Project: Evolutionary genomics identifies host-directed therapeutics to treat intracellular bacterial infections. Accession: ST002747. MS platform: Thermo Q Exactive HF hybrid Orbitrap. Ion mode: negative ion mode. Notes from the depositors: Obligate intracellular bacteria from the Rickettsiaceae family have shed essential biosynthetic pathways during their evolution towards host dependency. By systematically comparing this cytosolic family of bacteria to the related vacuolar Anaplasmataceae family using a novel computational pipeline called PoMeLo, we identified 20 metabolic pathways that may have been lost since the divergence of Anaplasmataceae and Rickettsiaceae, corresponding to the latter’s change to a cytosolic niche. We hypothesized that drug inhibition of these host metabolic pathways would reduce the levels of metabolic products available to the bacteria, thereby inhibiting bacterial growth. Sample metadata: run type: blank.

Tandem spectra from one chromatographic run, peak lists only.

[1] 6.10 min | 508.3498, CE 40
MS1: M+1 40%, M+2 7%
301.7780|21 / 134.3017|15 / 75.4009|14 / 67.0777|15 / 61.9871|100

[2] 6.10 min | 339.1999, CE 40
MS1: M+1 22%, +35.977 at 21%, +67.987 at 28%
339.2000|100 / 317.7329|8 / 301.8199|8 / 301.7842|12 / 183.0115|38 / 69.0721|7 / 63.0871|7

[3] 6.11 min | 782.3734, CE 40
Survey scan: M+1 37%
251.0030|20 / 91.0211|22 / 61.9871|24 / 59.0124|100

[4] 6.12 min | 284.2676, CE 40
284.2678|100 / 122.7083|4 / 72.1186|5 / 67.9149|5 / 58.3727|4

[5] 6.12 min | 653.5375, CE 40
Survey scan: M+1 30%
223.5187|26 / 210.3469|24 / 162.6413|25 / 121.8326|25 / 59.0127|100 / 53.4457|26

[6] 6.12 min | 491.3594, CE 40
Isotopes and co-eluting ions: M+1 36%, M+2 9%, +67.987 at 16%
301.7895|100 / 272.6512|41 / 136.4075|40 / 109.0064|46 / 105.0444|43

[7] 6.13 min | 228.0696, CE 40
228.0694|100 / 156.0114|90 / 141.0003|38 / 108.0217|14 / 92.0495|27

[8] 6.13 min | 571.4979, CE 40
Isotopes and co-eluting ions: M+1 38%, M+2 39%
467.0311|82 / 301.8051|100 / 111.6254|90 / 83.6474|81 / 55.4540|76 / 50.6762|81

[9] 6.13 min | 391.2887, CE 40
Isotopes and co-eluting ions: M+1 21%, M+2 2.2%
301.7912|4 / 59.0126|100

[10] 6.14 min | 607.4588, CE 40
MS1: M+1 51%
310.9410|42 / 301.7870|100 / 242.6992|38 / 216.4265|46 / 196.7299|39 / 195.9236|39 / 75.2558|40 / 69.7653|35 / 66.2605|44

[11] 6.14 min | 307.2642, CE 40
307.2639|100 / 301.8055|32 / 294.9996|13 / 267.2314|13 / 143.8814|12 / 66.8952|12 / 59.0123|12

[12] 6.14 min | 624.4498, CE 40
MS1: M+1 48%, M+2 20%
400.8956|15 / 371.0895|15 / 348.2383|14 / 327.7684|15 / 301.8161|22 / 301.7809|47 / 130.9047|12 / 61.9871|100

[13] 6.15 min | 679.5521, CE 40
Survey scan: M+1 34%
152.9935|34 / 140.1432|34 / 94.0440|29 / 59.0128|100 / 57.0200|30

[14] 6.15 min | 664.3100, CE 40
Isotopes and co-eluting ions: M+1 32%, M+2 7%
664.3094|44 / 339.3265|100 / 301.7898|3

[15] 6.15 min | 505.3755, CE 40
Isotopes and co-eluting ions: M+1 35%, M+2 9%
301.7981|12 / 145.0863|5 / 71.0051|7 / 59.0126|100

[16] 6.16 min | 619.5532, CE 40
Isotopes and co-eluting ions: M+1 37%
517.5007|16 / 301.8040|28 / 301.7698|22 / 83.0239|100

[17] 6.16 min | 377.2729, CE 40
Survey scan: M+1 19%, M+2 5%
301.7929|100 / 147.8634|43 / 86.0208|43 / 73.8909|34

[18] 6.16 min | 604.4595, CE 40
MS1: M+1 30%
307.8152|78 / 301.7849|100 / 285.3229|69 / 265.0205|70 / 135.0436|71 / 70.0290|67 / 62.0272|60

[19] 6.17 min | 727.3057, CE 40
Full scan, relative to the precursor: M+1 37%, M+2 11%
664.3075|82 / 339.3269|100 / 301.7821|50 / 140.1618|36 / 61.9872|45

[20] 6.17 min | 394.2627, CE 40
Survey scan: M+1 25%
383.2485|20 / 107.9305|18 / 68.0480|17 / 61.9871|100

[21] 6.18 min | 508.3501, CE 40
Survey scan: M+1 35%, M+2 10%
301.7908|79 / 261.8097|19 / 226.2119|20 / 187.2061|20 / 154.8699|18 / 137.0428|23 / 73.0568|20 / 61.9871|100 / 61.9842|19

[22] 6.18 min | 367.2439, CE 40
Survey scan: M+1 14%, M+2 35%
301.8012|100 / 124.8320|64 / 98.7193|55 / 58.8289|55 / 51.5690|57

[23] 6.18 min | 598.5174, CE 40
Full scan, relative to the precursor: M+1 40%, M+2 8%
61.9870|100

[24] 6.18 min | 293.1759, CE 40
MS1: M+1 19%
293.1777|66 / 274.8826|11 / 249.1869|15 / 236.1054|81 / 221.1544|100 / 220.1463|50 / 193.1591|43 / 192.1155|27 / 136.0885|25 / 96.9593|32 / 71.0128|15

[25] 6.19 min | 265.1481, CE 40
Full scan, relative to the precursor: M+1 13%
265.1483|80 / 252.2451|6 / 148.9427|5 / 109.0832|5 / 96.9589|100 / 75.9068|7

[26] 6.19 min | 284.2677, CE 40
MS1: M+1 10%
284.2673|100 / 111.1003|5 / 91.8473|4 / 74.5528|4 / 69.7393|5 / 64.7472|5 / 56.9114|5

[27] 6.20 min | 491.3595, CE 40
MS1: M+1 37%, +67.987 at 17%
473.2680|26 / 301.8089|100 / 301.7670|45 / 276.5138|26 / 180.5442|29 / 84.6268|26 / 77.3099|26 / 68.4413|25 / 56.7833|24

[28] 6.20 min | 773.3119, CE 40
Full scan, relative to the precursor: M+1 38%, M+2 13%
451.1136|7 / 301.8147|7 / 301.7806|9 / 169.9895|5 / 61.9870|100

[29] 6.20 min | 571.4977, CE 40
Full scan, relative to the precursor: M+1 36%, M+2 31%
517.7791|30 / 301.8154|65 / 301.7771|100 / 235.8519|32 / 189.9137|30 / 83.9325|31 / 78.9693|27

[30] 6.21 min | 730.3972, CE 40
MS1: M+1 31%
362.2057|15 / 301.7862|24 / 264.9975|15 / 148.8689|13 / 112.9845|100 / 107.9894|16 / 86.0243|17 / 80.0752|13 / 68.9944|98
